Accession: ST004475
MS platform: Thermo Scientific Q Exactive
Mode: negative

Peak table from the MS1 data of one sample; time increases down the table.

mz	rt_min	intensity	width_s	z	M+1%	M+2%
130.051	15.33	1.5e5	3	-	-	-
92.034	15.33	1.1e5	3	-	-	-
144.067	15.33	1.0e5	3	-	-	-
158.082	15.33	9.6e4	3	-	-	-
90.028	15.33	8.9e4	3	-	-	-
118.051	15.33	6.2e4	3	-	-	-
89.051	15.33	4.0e4	4	-	-	-
153.017	15.33	2.8e4	5	-	-	-
156.998	15.36	1.1e5	3	-	-	-
140.963	15.38	1.7e5	10	-	-	-
83.001	15.38	4.3e4	24	-	-	-
134.866	15.39	4.5e4	20	-	-	-
196.994	15.39	4.1e4	58	-	-	-
217.108	15.39	3.4e4	7	-	-	-
205.072	15.41	4.5e4	30	-	-	-
224.803	15.43	5.1e4	14	-	-	-
136.863	15.43	3.1e4	9	-	-	-
307.140	15.44	2.7e4	17	-	-	-
109.041	15.45	3.0e5	12	-	-	-
74.024	15.45	3.0e5	16	-	-	-
130.061	15.45	2.8e5	6	-	-	-
94.030	15.45	1.9e5	12	-	-	-
102.056	15.45	1.8e5	24	-	-	-
140.963	15.45	1.7e5	4	-	-	-
118.041	15.45	1.1e5	12	-	-	-
129.077	15.45	1.0e5	4	-	-	-
151.051	15.45	8.9e4	12	-	-	-
99.047	15.45	8.0e4	5	-	-	-
132.057	15.45	7.7e4	7	-	-	-
125.036	15.45	7.4e4	12	-	-	-
137.072	15.45	6.0e4	9	-	-	-
112.051	15.45	5.8e4	5	-	-	-
86.025	15.45	5.0e4	13	-	-	-
157.108	15.45	4.3e4	6	-	-	-
136.077	15.45	3.6e4	14	-	-	-
189.040	15.45	3.4e4	28	-	-	-
151.088	15.45	3.3e4	9	-	-	-
299.006	15.46	3.6e4	16	-	-	-
165.997	15.46	3.4e4	15	-	-	-
141.071	15.47	1.7e5	10	-	-	-
105.955	15.47	3.7e4	25	-	-	-
169.062	15.48	2.8e4	8	-	-	-
82.041	15.49	1.8e5	15	-	-	-
135.045	15.49	1.3e5	6	-	-	-
97.041	15.49	1.2e5	12	-	-	-
127.051	15.49	4.2e4	13	-	-	-
113.036	15.49	3.3e4	25	-	-	-
145.041	15.49	3.1e4	19	-	-	-
139.088	15.49	3.0e4	6	-	-	-
120.046	15.49	2.8e4	4	-	-	-
174.992	15.50	1.9e5	24	-	-	-
140.964	15.50	1.5e5	6	-	-	-
202.026	15.50	6.7e4	20	-	-	-
213.015	15.50	5.7e4	348	-	-	-
173.957	15.50	3.2e4	32	-	-	-
154.940	15.50	3.1e4	4	-	-	-
260.976	15.51	9.9e4	296	-	-	-
203.023	15.51	6.8e4	22	-	-	-
115.004	15.51	5.7e4	23	-	-	-
132.982	15.51	3.8e4	14	-	-	-
220.996	15.51	3.1e4	22	-	-	-
240.871	15.51	2.7e4	6	-	-	-
505.988	15.52	4.3e4	17	-	-	-
215.838	15.53	1.3e5	15	-	-	-
217.836	15.53	5.2e4	18	-	-	-
184.098	15.54	2.5e5	12	-	-	-
179.038	15.54	2.4e5	4	-	-	-
123.057	15.54	2.3e5	12	-	-	-
88.040	15.54	1.1e5	12	-	-	-
138.067	15.54	8.2e4	3	-	-	-
87.020	15.54	8.0e4	16	-	-	-
298.932	15.54	7.0e4	15	-	-	-
139.051	15.54	6.5e4	4	-	-	-
121.072	15.54	4.0e4	15	-	-	-
115.051	15.54	3.6e4	13	-	-	-
181.062	15.54	3.5e4	8	-	-	-
94.992	15.54	3.5e4	13	-	-	-
127.062	15.54	3.1e4	10	-	-	-
244.119	15.54	3.0e4	10	-	-	-
170.082	15.54	2.7e4	14	-	-	-
185.082	15.55	2.3e5	15	-	-	-
199.097	15.55	2.2e5	12	1	8	-
186.104	15.55	2.0e5	3	-	-	-
95.025	15.55	1.8e5	12	-	-	-
158.082	15.55	1.6e5	2	-	-	-
126.056	15.55	1.6e5	12	-	-	-
293.176	15.55	1.6e5	3	-	-	-
171.066	15.55	1.5e5	4	-	-	-
224.166	15.55	1.4e5	2	-	-	-
173.082	15.55	1.3e5	3	-	-	-
145.087	15.55	1.2e5	4	-	-	-
269.212	15.55	1.2e5	3	-	-	-
172.098	15.55	1.1e5	2	-	-	-
124.040	15.55	1.1e5	4	-	-	-
125.055	15.55	1.1e5	3	-	-	-
108.046	15.55	1.1e5	12	-	-	-
138.980	15.55	1.1e5	2	-	-	-
164.072	15.55	1.1e5	11	-	-	-
150.056	15.55	1.1e5	6	-	-	-
213.150	15.55	1.1e5	4	-	-	-
136.040	15.55	1.0e5	9	-	-	-
243.124	15.55	9.5e4	3	-	-	-
215.051	15.55	9.3e4	2	-	-	-
159.103	15.55	9.3e4	4	-	-	-
297.243	15.55	9.1e4	3	-	-	-
144.045	15.55	8.4e4	10	-	-	-
165.078	15.55	8.0e4	4	-	-	-
271.228	15.55	8.0e4	3	-	-	-
241.108	15.55	7.5e4	4	-	-	-
122.061	15.55	7.1e4	15	-	-	-
173.118	15.55	6.8e4	6	-	-	-
179.056	15.55	6.4e4	13	-	-	-
145.098	15.55	6.2e4	12	-	-	-
199.134	15.55	6.2e4	11	-	-	-
127.077	15.55	6.1e4	4	-	-	-
165.067	15.55	5.7e4	10	-	-	-
186.113	15.55	5.6e4	4	-	-	-
254.959	15.55	5.3e4	8	-	-	-
118.030	15.55	5.2e4	13	-	-	-
257.139	15.55	5.2e4	6	-	-	-
187.134	15.55	5.0e4	5	-	-	-
92.025	15.55	5.0e4	4	-	-	-
142.051	15.55	4.9e4	12	-	-	-
154.087	15.55	4.8e4	4	-	-	-
299.202	15.55	4.7e4	34	-	-	-
255.197	15.55	4.7e4	5	-	-	-
201.113	15.55	4.7e4	9	-	-	-
128.045	15.55	4.6e4	19	-	-	-
155.108	15.55	4.6e4	4	-	-	-
158.072	15.55	4.5e4	3	-	-	-
153.067	15.55	4.4e4	10	-	-	-
138.056	15.55	4.4e4	11	-	-	-
166.062	15.55	4.3e4	5	-	-	-
227.129	15.55	4.3e4	3	-	-	-
137.061	15.55	4.3e4	7	-	-	-
152.047	15.55	4.3e4	4	-	-	-
213.113	15.55	4.2e4	5	-	-	-
303.145	15.55	4.2e4	11	-	-	-
352.213	15.55	4.0e4	3	-	-	-
140.072	15.55	4.0e4	5	-	-	-
239.129	15.55	4.0e4	4	-	-	-
305.161	15.55	3.9e4	11	-	-	-
95.050	15.55	3.9e4	5	-	-	-
221.067	15.55	3.8e4	21	-	-	-
197.082	15.55	3.8e4	7	-	-	-
140.035	15.55	3.6e4	7	-	-	-
317.161	15.55	3.5e4	7	-	-	-
152.083	15.55	3.5e4	10	-	-	-
156.067	15.55	3.5e4	7	-	-	-
152.072	15.55	3.4e4	6	-	-	-
201.150	15.55	3.4e4	11	-	-	-
166.087	15.55	3.3e4	7	-	-	-
225.113	15.55	3.3e4	4	-	-	-
153.092	15.55	3.3e4	13	-	-	-
195.077	15.55	3.2e4	2	-	-	-
315.145	15.55	3.2e4	7	-	-	-
166.051	15.55	3.2e4	10	-	-	-
125.072	15.55	3.1e4	9	-	-	-
107.036	15.55	3.1e4	13	-	-	-
227.165	15.55	3.0e4	10	-	-	-
155.046	15.55	3.0e4	10	-	-	-
128.072	15.55	3.0e4	14	-	-	-
162.020	15.55	3.0e4	9	-	-	-
159.939	15.55	3.0e4	34	-	-	-
168.067	15.55	2.8e4	15	-	-	-
153.031	15.55	2.8e4	20	-	-	-
321.155	15.55	2.7e4	13	-	-	-
109.030	15.55	2.7e4	12	-	-	-
117.056	15.56	3.2e5	3	-	-	-
116.035	15.56	3.0e5	2	-	-	-
158.939	15.56	2.1e5	5	-	-	-
131.071	15.56	2.0e5	15	-	-	-
112.041	15.56	1.7e5	10	-	-	-
144.067	15.56	1.4e5	2	-	-	-
92.975	15.56	1.3e5	15	-	-	-
118.051	15.56	1.3e5	3	-	-	-
137.036	15.56	1.1e5	12	-	-	-
100.004	15.56	1.0e5	10	-	-	-
92.034	15.56	1.0e5	2	-	-	-
98.972	15.56	8.9e4	6	-	-	-
122.025	15.56	7.9e4	12	-	-	-
77.015	15.56	7.1e4	2	-	-	-
110.025	15.56	6.4e4	16	-	-	-
156.997	15.56	6.1e4	6	-	-	-
78.981	15.56	5.7e4	4	-	-	-
83.049	15.56	5.5e4	4	-	-	-
94.972	15.56	5.0e4	3	-	-	-
72.993	15.56	5.0e4	7	-	-	-
196.073	15.56	4.8e4	10	-	-	-
127.015	15.56	4.4e4	6	-	-	-
171.911	15.56	3.7e4	4	-	-	-
148.044	15.56	3.7e4	6	-	-	-
175.025	15.56	3.6e4	22	-	-	-
99.020	15.56	3.4e4	29	-	-	-
105.019	15.56	3.4e4	5	-	-	-
102.020	15.56	3.4e4	12	-	-	-
195.906	15.57	3.1e5	5	-	-	-
134.895	15.57	2.5e5	5	-	-	-
99.926	15.57	2.0e5	7	-	-	-
117.929	15.57	1.3e5	5	-	-	-
